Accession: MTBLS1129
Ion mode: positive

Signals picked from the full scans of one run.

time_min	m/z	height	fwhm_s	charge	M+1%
2.84	586.307	6.1e3	3	-	-
2.84	459.279	5.3e3	2	-	-
2.84	351.229	4.8e3	2	2	46
2.84	690.858	4.3e3	3	2	44
2.84	552.964	4.1e3	3	3	94
2.84	766.880	3.7e3	2	2	67
2.84	492.941	3.6e3	3	3	139
2.84	682.362	8.3e3	2	2	72
2.84	596.317	5.8e3	2	-	-
2.84	585.811	4.7e3	2	-	-
2.84	471.940	4.6e3	2	3	90
2.85	376.561	5.7e3	2	3	55
2.85	383.944	5.4e3	3	2	48
2.85	579.801	5.1e3	2	-	-
2.85	506.232	5.1e3	2	2	50
2.85	257.975	4.6e3	10	-	-
2.85	564.335	4.0e3	3	2	63
2.85	575.335	3.8e3	2	-	-
2.85	601.984	3.5e3	2	3	118
2.86	255.942	1.1e4	3	-	-
2.86	657.530	3.7e3	2	-	-
2.86	657.732	3.5e3	3	-	-
2.86	727.342	6.3e3	2	2	78
2.86	645.332	5.1e3	3	2	79
2.86	560.723	4.7e3	2	-	-
2.86	430.560	4.5e3	3	3	77
2.87	565.312	2.2e4	2	2	59
2.87	492.207	1.8e4	2	2	60
2.87	519.165	1.3e4	2	2	47
2.87	346.446	1.2e4	2	3	46
2.87	450.656	1.0e4	2	2	45
2.87	554.264	9.4e3	2	3	100
2.87	511.178	8.1e3	2	2	56
2.87	629.850	7.4e3	3	2	75
2.87	374.486	6.3e3	2	-	-
2.87	999.373	5.2e3	2	-	-
2.87	743.301	4.2e3	2	-	-
2.87	983.402	3.8e3	1	-	-
2.87	472.211	3.8e3	2	-	-
2.87	638.313	1.9e4	2	3	98
2.87	937.988	1.7e4	2	2	109
2.87	469.256	1.4e4	2	-	-
2.87	398.941	1.1e4	2	-	-
2.87	531.906	1.1e4	3	-	-
2.87	501.604	9.7e3	3	3	94
2.87	680.851	9.1e3	2	2	77
2.87	632.987	9.0e3	3	3	124
2.87	464.998	7.3e3	2	2	49
2.87	328.472	6.7e3	2	-	-
2.87	479.737	6.5e3	2	-	-
2.87	465.247	6.4e3	2	-	-
2.87	519.782	5.8e3	2	-	-
2.87	645.638	5.5e3	3	3	104
2.87	383.591	5.5e3	2	-	-
2.87	650.961	5.5e3	2	3	100
2.87	593.316	5.3e3	2	2	59
2.87	466.888	5.1e3	2	3	84
2.87	383.391	5.1e3	2	-	-
2.87	639.309	5.0e3	3	1	66
2.87	428.698	4.7e3	2	2	61
2.87	389.861	4.3e3	2	-	-
2.87	408.677	3.9e3	2	-	-
2.87	518.913	3.8e3	2	-	-
2.87	341.118	3.8e3	2	-	-
2.87	788.848	3.6e3	2	2	80
2.87	948.967	3.5e3	2	-	-
2.88	804.365	2.1e4	2	2	90
2.88	549.229	1.5e4	2	3	101
2.88	322.353	1.4e4	2	-	-
2.88	322.554	1.4e4	2	-	-
2.88	796.381	1.4e4	2	2	81
2.88	531.257	1.3e4	2	-	-
2.88	412.176	1.2e4	2	2	51
2.88	398.696	1.1e4	2	-	-
2.88	403.440	1.1e4	2	-	-
2.88	566.037	1.1e4	3	-	-
2.88	442.557	1.1e4	3	-	-
2.88	823.335	1.0e4	2	2	81
2.88	412.427	1.0e4	2	-	-
2.88	322.755	8.2e3	2	-	-
2.88	663.329	8.0e3	2	2	76
2.88	566.283	7.8e3	3	-	-
2.88	815.351	7.2e3	2	2	108
2.88	629.843	6.3e3	3	2	88
2.88	543.903	5.8e3	2	3	116
2.88	487.559	5.4e3	2	3	78
2.88	539.778	5.2e3	2	2	46
2.88	488.726	4.7e3	3	2	42
2.88	541.570	4.6e3	2	3	128
2.88	388.947	4.4e3	3	-	-
2.88	754.041	3.9e3	2	3	120
2.88	826.347	3.9e3	2	-	-
2.89	360.186	8.8e3	3	3	47
2.89	594.796	4.5e3	5	2	88
2.89	488.477	4.3e3	3	2	76
2.89	408.181	4.3e3	2	-	-
2.89	408.428	4.2e3	2	-	-
2.89	671.735	4.1e3	2	-	-
2.89	491.753	3.7e3	3	-	-
2.89	434.752	3.6e3	2	-	-
2.89	431.960	1.4e4	2	-	-
2.89	575.273	1.3e4	2	3	75
2.89	843.433	1.1e4	2	2	86
2.89	671.935	4.1e3	3	-	-
2.89	441.197	3.7e3	2	-	-
2.90	431.708	1.2e4	2	2	42
2.90	416.249	9.6e3	2	2	38
2.90	526.246	4.8e3	5	3	74
2.90	569.952	3.8e3	2	-	-
2.90	570.279	3.6e3	3	3	68
2.90	513.933	8.2e3	1	3	50
2.90	769.888	6.5e3	2	-	-
2.91	525.285	1.5e4	2	-	-
2.91	445.257	5.2e3	2	-	-
2.91	445.007	4.7e3	2	-	-
2.91	407.455	3.8e3	1	-	-
2.91	520.332	2.2e4	2	-	-
2.91	423.259	1.8e4	2	2	40
2.91	583.540	1.1e4	2	2	77
2.91	381.868	7.7e3	2	3	49
2.91	586.291	4.7e3	2	2	50
2.91	572.300	4.3e3	2	-	-
2.91	777.716	4.2e3	3	3	109
2.92	295.157	3.8e3	2	-	-
2.92	583.798	2.2e4	3	2	50
2.92	750.869	1.1e4	2	2	69
2.92	643.953	4.3e3	3	-	-
2.93	591.787	1.8e4	2	2	55
2.93	394.861	1.6e4	2	3	53
2.93	406.679	9.7e3	2	-	-
2.93	643.753	7.6e3	2	-	-
2.93	331.650	5.5e3	2	2	41
2.93	467.200	4.9e3	2	2	42
2.93	448.724	4.6e3	2	-	-
2.93	602.774	4.6e3	2	-	-
2.93	299.152	4.5e3	2	3	58
2.93	408.740	4.5e3	3	2	47
2.93	236.999	4.4e3	35	-	-
2.93	480.746	4.1e3	3	-	-
2.93	428.726	4.1e3	3	-	-
2.93	643.351	3.9e3	2	-	-
2.93	575.303	3.7e3	2	2	59
2.93	477.919	1.9e4	2	3	84
2.93	627.679	1.4e4	3	3	101
2.93	406.675	9.6e3	3	-	-
2.93	643.550	7.5e3	2	-	-
2.93	475.185	7.2e3	1	2	44
2.93	471.759	6.4e3	3	-	-
2.93	591.285	5.6e3	3	-	-
2.93	716.373	5.5e3	3	2	94
2.93	583.288	5.2e3	3	-	-
2.93	756.380	5.2e3	2	-	-
2.93	562.288	4.8e3	3	-	-
2.93	421.967	4.6e3	2	-	-
2.93	480.496	4.0e3	3	-	-
2.93	422.223	3.9e3	3	-	-
2.93	177.949	3.7e3	3	-	-
2.93	428.228	3.4e3	2	-	-
2.94	389.197	7.9e3	3	3	89
2.94	532.617	7.3e3	2	3	81
2.94	541.285	5.3e3	2	2	64
2.94	605.352	6.4e3	2	1	32
2.94	322.152	4.1e3	2	-	-
2.94	528.786	4.1e3	2	-	-
2.94	474.972	3.8e3	1	-	-
2.94	632.963	3.6e3	2	-	-
2.94	661.818	3.6e3	3	2	58
2.95	610.843	2.0e4	2	2	70
2.95	514.802	1.3e4	2	2	61
2.95	441.269	7.2e3	2	-	-
2.95	621.835	5.7e3	3	2	70
2.95	626.804	2.0e4	2	2	61
2.95	433.968	1.6e4	3	2	60
2.95	255.945	1.2e4	11	-	-
2.95	578.283	1.0e4	4	1	25
2.95	618.822	8.4e3	2	2	61
2.95	460.862	5.8e3	2	3	68
2.95	528.513	3.7e3	2	-	-
2.95	629.815	3.5e3	3	2	87
2.96	434.220	1.7e4	3	-	-
2.96	412.883	1.5e4	2	3	63
2.96	671.809	1.1e4	2	2	79
2.96	652.342	4.7e3	2	2	61
2.96	430.854	4.2e3	3	3	77
2.96	345.901	4.0e3	2	-	-
2.96	434.718	3.7e3	3	-	-
2.96	571.332	5.6e3	3	2	58
2.96	169.046	3.6e3	24	-	-
2.96	535.707	3.5e3	2	-	-
2.97	683.823	2.5e4	2	2	67
2.97	441.764	5.0e3	2	-	-
2.97	441.509	4.8e3	3	2	59
2.97	588.341	4.2e3	2	3	76
2.97	633.818	3.7e3	2	2	119
2.97	702.795	3.5e3	2	2	81
2.97	564.357	1.6e4	2	-	-
2.97	606.846	8.9e3	2	2	50
2.97	363.517	4.4e3	2	-	-
2.97	634.071	4.2e3	3	2	53
2.98	502.552	1.4e4	2	3	77
